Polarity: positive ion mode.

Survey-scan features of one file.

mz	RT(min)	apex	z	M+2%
775.144	0.96	2.4e1	-	-
396.041	0.97	3.6e1	-	-
874.094	0.97	2.5e1	-	-
143.036	0.97	1.5e1	-	-
280.951	0.98	5.0e1	-	-
1202.246	0.98	3.9e1	-	-
519.007	0.98	3.8e1	-	-
175.118	0.98	3.0e1	-	-
174.892	0.99	2.5e1	-	-
304.154	0.99	1.8e1	-	-
1143.246	0.99	1.4e1	-	-
1239.223	1.00	5.0e1	-	-
265.014	1.00	4.1e1	-	-
1221.218	1.00	1.5e1	-	-
1223.230	1.00	1.4e1	-	-
105.112	1.00	1.2e1	-	-
860.142	1.01	4.4e1	-	-
501.024	1.01	2.4e1	-	-
805.184	1.01	4.9e1	-	-
495.022	1.01	2.7e1	-	-
1216.193	1.01	1.8e1	-	-
182.083	1.01	1.4e1	-	-
463.067	1.02	3.2e1	-	-
875.116	1.03	1.6e1	-	-
131.052	1.03	1.2e1	-	-
806.195	1.04	2.0e1	-	-
509.038	1.04	1.9e1	-	-
106.055	1.04	1.7e1	-	-
837.151	1.05	4.6e1	-	-
265.025	1.05	3.5e1	-	-
558.091	1.05	1.6e1	-	-
465.060	1.05	8.6e0	-	-
275.998	1.06	3.6e1	-	-
541.140	1.06	2.3e1	-	-
123.046	1.07	2.6e1	-	-
897.097	1.07	1.9e1	-	-
261.050	1.07	4.5e1	-	-
141.960	1.07	1.0e1	-	-
493.060	1.07	7.1e0	-	-
397.041	1.08	2.1e1	-	-
264.025	1.09	2.8e1	-	-
486.041	1.09	1.4e1	-	-
157.013	1.11	2.5e1	-	-
348.068	1.11	1.9e1	-	-
397.047	1.12	2.0e1	-	-
165.059	1.13	4.7e1	-	-
629.952	1.13	7.9e0	-	-
279.045	1.15	2.5e1	-	-
102.056	1.15	2.1e1	-	-
205.958	1.15	1.3e1	-	-
189.042	1.16	1.8e1	-	-
324.017	1.16	1.3e1	-	-
124.042	1.16	6.6e0	-	-
476.169	1.17	3.2e1	-	-
247.051	1.17	2.7e1	-	-
134.044	1.17	2.6e1	-	-
245.004	1.18	7.1e0	-	-
123.046	1.18	4.3e1	-	-
603.071	1.18	8.9e0	-	-
111.048	1.18	7.0e0	-	-
175.122	1.19	1.2e1	-	-
182.089	1.19	6.3e0	-	-
489.205	1.20	1.7e1	-	-
215.021	1.20	9.6e0	-	-
363.005	1.21	3.2e1	-	-
543.131	1.22	5.0e1	-	-
129.018	1.22	2.8e1	-	-
150.057	1.22	1.4e1	-	-
106.051	1.23	9.1e0	-	-
277.115	1.23	2.7e1	-	-
130.971	1.23	1.1e1	-	-
463.070	1.24	1.6e1	-	-
105.117	1.24	7.1e0	-	-
123.051	1.25	3.5e1	-	-
247.045	1.27	2.4e1	-	-
116.071	1.27	1.2e1	-	-
141.964	1.28	1.8e1	-	-
128.954	1.28	1.5e1	-	-
366.113	1.28	7.1e0	-	-
275.996	1.29	4.2e1	-	-
495.021	1.29	2.7e1	-	-
494.008	1.29	1.5e1	-	-
158.962	1.29	1.4e1	-	-
129.022	1.29	3.4e1	-	-
157.019	1.29	2.4e1	-	-
836.127	1.29	1.9e1	-	-
143.034	1.29	1.7e1	-	-
145.048	1.29	1.6e1	-	-
514.135	1.30	4.4e1	-	-
174.079	1.30	1.6e1	-	-
152.058	1.31	4.5e1	-	-
305.135	1.31	1.7e1	-	-
163.057	1.31	1.1e1	-	-
261.052	1.32	3.1e1	-	-
115.041	1.32	2.3e1	-	-
356.164	1.33	3.9e1	-	-
706.188	1.33	1.7e1	-	-
367.080	1.33	7.7e0	-	-
124.041	1.34	4.7e1	-	-
175.111	1.34	1.7e1	-	-
